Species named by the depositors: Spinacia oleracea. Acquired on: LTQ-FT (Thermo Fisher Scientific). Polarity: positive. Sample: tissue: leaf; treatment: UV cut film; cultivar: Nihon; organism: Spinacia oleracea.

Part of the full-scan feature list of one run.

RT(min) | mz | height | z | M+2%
39.79 | 955.582 | 2.1e4 | 1 | -
39.79 | 691.075 | 1.9e4 | - | -
39.79 | 614.290 | 1.8e4 | - | -
39.79 | 789.795 | 1.6e4 | - | -
39.79 | 502.604 | 1.1e4 | - | -
39.79 | 425.282 | 9.3e3 | - | -
39.82 | 1049.564 | 1.6e4 | - | -
39.82 | 552.866 | 1.4e4 | - | -
39.82 | 394.908 | 1.3e4 | - | -
39.84 | 1469.427 | 1.7e4 | - | -
39.84 | 308.001 | 1.5e4 | - | -
39.84 | 691.054 | 1.3e4 | - | -
39.87 | 509.288 | 1.8e4 | 1 | -
39.87 | 309.998 | 1.7e4 | - | -
39.87 | 614.321 | 1.1e4 | - | -
39.87 | 311.995 | 7.6e3 | - | -
39.89 | 789.806 | 1.8e4 | - | -
39.89 | 1132.678 | 7.8e3 | - | -
39.89 | 541.615 | 7.6e3 | - | -
39.92 | 236.184 | 2.1e4 | - | -
39.92 | 691.066 | 2.0e4 | - | -
39.92 | 614.283 | 1.8e4 | - | -
39.92 | 394.900 | 1.3e4 | - | -
39.92 | 502.597 | 1.2e4 | - | -
39.92 | 425.276 | 1.1e4 | - | -
39.95 | 615.405 | 1.2e4 | 1 | -
39.95 | 382.030 | 7.9e3 | - | -
39.98 | 552.857 | 1.5e4 | - | -
39.98 | 677.374 | 1.2e4 | - | -
40.01 | 493.338 | 2.4e4 | - | -
40.01 | 1263.668 | 1.5e4 | 1 | -
40.01 | 284.331 | 1.3e4 | - | -
40.05 | 440.278 | 1.2e4 | - | -
40.05 | 475.327 | 9.2e3 | - | -
40.12 | 381.036 | 1.3e4 | - | -
40.12 | 789.823 | 8.3e3 | - | -
40.15 | 350.117 | 2.3e4 | 1 | -
40.18 | 691.094 | 1.5e4 | - | -
40.18 | 614.307 | 1.5e4 | - | -
40.18 | 502.618 | 1.0e4 | - | -
40.21 | 373.129 | 1.1e4 | - | -
40.24 | 236.184 | 2.6e4 | - | -
40.24 | 614.274 | 1.9e4 | - | -
40.24 | 502.590 | 1.3e4 | - | -
40.24 | 394.894 | 1.2e4 | - | -
40.24 | 460.710 | 1.1e4 | - | -
40.24 | 368.570 | 8.9e3 | - | -
40.27 | 691.060 | 1.9e4 | - | -
40.27 | 552.850 | 1.6e4 | - | -
40.27 | 1382.058 | 1.1e4 | - | -
40.27 | 1105.668 | 1.1e4 | - | -
40.30 | 541.616 | 1.1e4 | - | -
40.30 | 343.267 | 7.5e3 | - | -
40.34 | 469.354 | 2.1e4 | - | -
40.37 | 691.047 | 1.6e4 | - | -
40.37 | 614.263 | 1.4e4 | - | -
40.37 | 552.839 | 1.2e4 | - | -
40.37 | 789.762 | 1.1e4 | - | -
40.37 | 394.887 | 1.0e4 | - | -
40.37 | 460.700 | 9.8e3 | - | -
40.37 | 425.263 | 8.9e3 | - | -
40.43 | 793.403 | 2.3e4 | 1 | 16
40.43 | 541.616 | 1.0e4 | - | -
40.46 | 439.358 | 1.4e4 | 1 | -
40.49 | 1270.690 | 1.7e4 | 1 | -
40.49 | 394.902 | 1.2e4 | - | -
40.49 | 425.278 | 1.2e4 | - | -
40.49 | 502.598 | 1.1e4 | - | -
40.49 | 1086.570 | 1.1e4 | 1 | -
40.49 | 1049.062 | 9.3e3 | 2 | -
40.49 | 1237.876 | 8.7e3 | 1 | -
40.49 | 368.575 | 8.5e3 | - | -
40.52 | 614.285 | 2.0e4 | - | -
40.52 | 309.998 | 1.6e4 | - | -
40.52 | 1382.089 | 1.3e4 | - | -
40.52 | 460.715 | 1.1e4 | - | -
40.52 | 921.413 | 1.0e4 | - | -
40.57 | 425.288 | 8.7e3 | - | -
40.60 | 691.082 | 1.7e4 | - | -
40.60 | 691.060 | 1.5e4 | - | -
40.60 | 394.912 | 1.0e4 | - | -
40.63 | 1159.662 | 2.0e4 | 3 | -
40.63 | 552.873 | 1.5e4 | - | -
40.63 | 502.612 | 1.1e4 | - | -
40.63 | 460.728 | 1.0e4 | - | -
40.70 | 599.411 | 2.7e4 | 1 | -
40.70 | 691.046 | 1.6e4 | - | -
40.70 | 812.420 | 1.1e4 | - | -
40.70 | 460.700 | 7.6e3 | - | -
40.73 | 236.184 | 2.3e4 | - | -
40.73 | 353.269 | 1.9e4 | - | -
40.76 | 1123.599 | 1.7e4 | 1 | 24
40.76 | 864.434 | 7.6e3 | - | -
40.79 | 691.081 | 1.8e4 | - | -
40.83 | 614.294 | 1.8e4 | - | -
40.83 | 552.866 | 1.5e4 | - | -
40.83 | 435.251 | 1.3e4 | - | -
40.83 | 502.606 | 1.1e4 | - | -
40.83 | 425.283 | 9.9e3 | - | -
40.83 | 460.721 | 9.0e3 | - | -
